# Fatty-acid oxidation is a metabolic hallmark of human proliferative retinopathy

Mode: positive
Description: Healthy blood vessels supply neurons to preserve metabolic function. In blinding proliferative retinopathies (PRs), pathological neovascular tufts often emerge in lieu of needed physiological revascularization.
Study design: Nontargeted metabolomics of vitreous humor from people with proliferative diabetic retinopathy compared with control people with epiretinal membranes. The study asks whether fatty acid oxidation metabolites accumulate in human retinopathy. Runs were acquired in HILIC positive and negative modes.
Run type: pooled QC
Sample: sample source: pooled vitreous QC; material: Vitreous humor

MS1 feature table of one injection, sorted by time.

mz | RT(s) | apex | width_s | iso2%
195.123 | 262 | 1.2e6 | 10 | -
169.032 | 262 | 4.0e5 | 8 | -
214.085 | 262 | 2.1e5 | 9 | -
294.907 | 262 | 8.4e4 | 28 | -
138.055 | 263 | 3.7e5 | 9 | -
419.976 | 263 | 2.8e5 | 35 | -
120.995 | 263 | 1.2e5 | 10 | -
153.062 | 263 | 9.8e4 | 2 | -
152.009 | 263 | 8.7e4 | 12 | -
169.040 | 263 | 2.6e5 | 6 | -
168.066 | 263 | 2.0e5 | 24 | -
534.183 | 263 | 1.8e5 | 14 | -
232.064 | 263 | 1.4e5 | 8 | -
408.063 | 264 | 1.3e5 | 10 | -
169.042 | 264 | 1.1e5 | 10 | -
368.083 | 264 | 6.9e5 | 2 | -
119.086 | 264 | 4.4e5 | 3 | -
384.078 | 264 | 3.7e5 | 3 | -
348.057 | 264 | 3.2e5 | 2 | -
540.085 | 264 | 2.4e5 | 2 | -
460.270 | 264 | 1.8e5 | 3 | -
281.139 | 264 | 1.2e5 | 3 | -
104.071 | 264 | 1.2e5 | 4 | -
154.063 | 265 | 9.8e4 | 5 | -
205.017 | 265 | 2.5e5 | 9 | -
200.144 | 265 | 1.3e5 | 4 | -
282.994 | 265 | 1.1e5 | 10 | -
716.554 | 265 | 9.7e4 | 8 | -
356.120 | 266 | 8.7e4 | 7 | -
258.065 | 266 | 9.6e4 | 7 | -
175.006 | 266 | 8.8e4 | 8 | -
80.948 | 267 | 3.3e5 | 17 | -
302.072 | 267 | 1.8e5 | 6 | -
214.096 | 267 | 1.8e5 | 7 | -
462.152 | 268 | 1.6e5 | 12 | -
185.093 | 268 | 1.3e5 | 8 | -
77.039 | 268 | 8.4e4 | 6 | -
702.538 | 269 | 2.2e5 | 16 | -
206.191 | 269 | 1.2e5 | 3 | -
368.083 | 270 | 3.6e5 | 2 | -
70.029 | 270 | 1.1e5 | 7 | -
102.066 | 270 | 1.3e6 | 7 | -
116.034 | 270 | 4.0e5 | 7 | -
248.059 | 270 | 1.7e5 | 9 | -
74.024 | 270 | 1.5e5 | 7 | -
274.123 | 270 | 9.4e4 | 7 | -
121.072 | 270 | 9.3e4 | 5 | -
550.630 | 271 | 7.9e5 | 5 | 8
177.059 | 271 | 2.5e5 | 7 | -
271.166 | 271 | 1.7e5 | 7 | -
415.213 | 271 | 1.4e6 | 3 | -
88.039 | 271 | 1.1e6 | 7 | -
199.083 | 271 | 5.1e5 | 16 | -
135.081 | 271 | 4.0e5 | 4 | -
522.599 | 271 | 2.2e5 | 5 | -
369.352 | 271 | 2.1e5 | 2 | -
688.522 | 271 | 1.6e5 | 9 | -
220.082 | 271 | 1.5e5 | 11 | -
114.066 | 271 | 9.5e4 | 3 | -
172.061 | 272 | 3.9e5 | 12 | -
242.127 | 272 | 1.4e5 | 5 | -
82.945 | 272 | 1.2e5 | 16 | -
190.071 | 273 | 7.8e5 | 12 | -
171.088 | 273 | 2.6e5 | 14 | -
199.168 | 273 | 1.8e5 | 6 | -
341.998 | 273 | 1.5e5 | 6 | -
245.174 | 273 | 1.5e5 | 6 | -
254.033 | 273 | 8.9e4 | 6 | -
186.137 | 273 | 8.2e4 | 5 | -
273.169 | 273 | 4.1e5 | 6 | -
148.061 | 273 | 2.6e5 | 11 | -
162.113 | 273 | 8.4e4 | 24 | -
74.097 | 274 | 1.6e6 | 14 | -
127.039 | 274 | 1.4e6 | 16 | -
588.479 | 274 | 8.0e4 | 8 | -
419.976 | 274 | 1.1e5 | 9 | -
99.044 | 275 | 3.6e5 | 23 | -
214.086 | 275 | 3.1e5 | 6 | -
214.096 | 275 | 2.7e5 | 7 | -
142.061 | 275 | 2.7e5 | 5 | -
214.083 | 275 | 1.6e5 | 2 | -
342.045 | 275 | 1.1e5 | 58 | -
415.212 | 276 | 1.2e6 | 2 | -
366.068 | 276 | 7.0e5 | 3 | -
174.040 | 276 | 3.3e5 | 4 | -
91.054 | 276 | 2.0e5 | 3 | -
156.984 | 276 | 1.4e5 | 18 | -
125.987 | 276 | 1.0e5 | 19 | -
655.318 | 276 | 9.2e4 | 3 | -
361.367 | 276 | 8.8e4 | 8 | -
139.051 | 276 | 1.5e6 | 6 | -
326.379 | 276 | 3.4e5 | 9 | -
185.067 | 276 | 1.0e5 | 6 | -
75.100 | 276 | 8.7e4 | 17 | -
167.013 | 276 | 8.6e4 | 9 | -
376.268 | 277 | 3.2e5 | 8 | -
282.994 | 277 | 2.3e5 | 8 | -
210.098 | 277 | 1.9e5 | 11 | -
157.050 | 277 | 1.6e5 | 12 | -
225.169 | 277 | 1.2e5 | 9 | -
220.207 | 277 | 1.1e5 | 6 | -
136.076 | 277 | 5.6e5 | 8 | -
360.363 | 277 | 3.0e5 | 9 | -
254.191 | 277 | 1.8e5 | 3 | -
151.168 | 277 | 1.5e5 | 7 | -
154.123 | 277 | 1.4e5 | 14 | -
256.264 | 277 | 1.1e5 | 12 | -
245.150 | 277 | 9.2e4 | 8 | -
197.989 | 277 | 8.3e4 | 8 | -
332.332 | 278 | 1.3e6 | 10 | 3
298.348 | 278 | 4.4e5 | 10 | -
270.316 | 278 | 2.9e5 | 8 | -
257.150 | 278 | 2.4e5 | 9 | -
175.006 | 278 | 1.7e5 | 8 | -
76.039 | 278 | 1.4e5 | 7 | -
175.061 | 278 | 1.1e5 | 10 | -
182.191 | 278 | 1.1e5 | 8 | -
115.958 | 278 | 9.5e4 | 18 | -
187.225 | 278 | 9.3e4 | 12 | -
276.269 | 278 | 8.4e4 | 5 | -
280.191 | 278 | 8.0e4 | 12 | -
99.081 | 278 | 5.8e5 | 27 | -
91.054 | 278 | 3.9e5 | 4 | -
186.077 | 278 | 2.4e5 | 10 | -
331.093 | 278 | 2.3e5 | 6 | -
139.039 | 278 | 1.6e5 | 9 | -
234.222 | 278 | 1.1e5 | 6 | -
265.129 | 278 | 1.1e5 | 9 | -
399.348 | 278 | 9.1e4 | 10 | -
304.301 | 279 | 7.5e5 | 11 | -
288.290 | 279 | 1.9e5 | 7 | -
214.085 | 279 | 1.8e5 | 6 | -
264.984 | 279 | 1.4e5 | 8 | -
157.170 | 279 | 1.2e5 | 8 | -
147.077 | 279 | 1.1e6 | 7 | -
262.181 | 279 | 9.8e5 | 15 | -
186.222 | 279 | 8.8e5 | 10 | -
230.248 | 279 | 5.3e5 | 9 | -
174.040 | 279 | 5.1e5 | 4 | -
368.426 | 279 | 4.0e5 | 8 | -
320.205 | 279 | 3.1e5 | 9 | -
372.115 | 279 | 2.4e5 | 2 | -
265.111 | 279 | 2.2e5 | 5 | -
214.253 | 279 | 2.2e5 | 8 | -
258.280 | 279 | 1.9e5 | 7 | -
271.146 | 279 | 1.8e5 | 3 | -
312.363 | 279 | 1.7e5 | 8 | -
284.332 | 279 | 1.4e5 | 5 | -
101.071 | 279 | 1.3e5 | 7 | -
200.238 | 279 | 1.0e5 | 10 | -
244.264 | 279 | 9.7e4 | 9 | -
141.055 | 279 | 8.2e4 | 27 | -
145.050 | 280 | 1.5e6 | 20 | -
97.029 | 280 | 1.5e6 | 10 | -
109.029 | 280 | 6.3e5 | 8 | -
84.045 | 280 | 6.2e5 | 8 | -
204.087 | 280 | 5.4e5 | 6 | -
251.047 | 280 | 3.0e5 | 3 | -
81.034 | 280 | 2.3e5 | 8 | -
242.285 | 280 | 2.0e5 | 9 | -
246.908 | 280 | 2.0e5 | 3 | -
287.141 | 280 | 1.0e5 | 3 | -
349.059 | 280 | 8.6e4 | 5 | -
192.175 | 280 | 8.6e4 | 3 | -
420.118 | 280 | 8.4e4 | 5 | -
155.082 | 280 | 8.3e4 | 6 | -
265.109 | 280 | 8.0e4 | 8 | -
180.087 | 280 | 1.6e6 | 8 | -
162.076 | 280 | 1.1e6 | 7 | -
205.017 | 280 | 9.7e5 | 8 | -
163.060 | 280 | 7.3e5 | 6 | -
258.065 | 280 | 5.8e5 | 5 | -
128.018 | 280 | 4.5e5 | 2 | -
131.053 | 280 | 4.5e5 | 8 | -
203.931 | 280 | 4.1e5 | 6 | -
402.107 | 280 | 3.4e5 | 7 | -
226.038 | 280 | 3.1e5 | 2 | -
205.928 | 280 | 2.9e5 | 6 | -
163.006 | 280 | 2.9e5 | 5 | -
170.118 | 280 | 2.8e5 | 6 | -
354.053 | 280 | 2.7e5 | 6 | -
120.995 | 280 | 2.4e5 | 8 | -
229.882 | 280 | 2.0e5 | 3 | -
318.119 | 280 | 1.9e5 | 3 | -
208.028 | 280 | 1.9e5 | 2 | -
227.885 | 280 | 1.9e5 | 2 | -
336.042 | 280 | 1.7e5 | 5 | -
231.879 | 280 | 1.6e5 | 2 | -
746.564 | 280 | 1.6e5 | 15 | -
244.911 | 280 | 1.5e5 | 3 | -
115.039 | 280 | 1.3e5 | 20 | -
277.038 | 280 | 1.2e5 | 6 | -
128.043 | 280 | 1.1e5 | 19 | -
159.011 | 280 | 1.1e5 | 7 | -
190.015 | 280 | 1.1e5 | 2 | -
248.905 | 280 | 1.1e5 | 3 | -
276.075 | 281 | 1.5e6 | 5 | -
247.108 | 281 | 1.3e6 | 8 | -
129.066 | 281 | 1.2e6 | 8 | -
223.027 | 281 | 7.8e5 | 6 | -
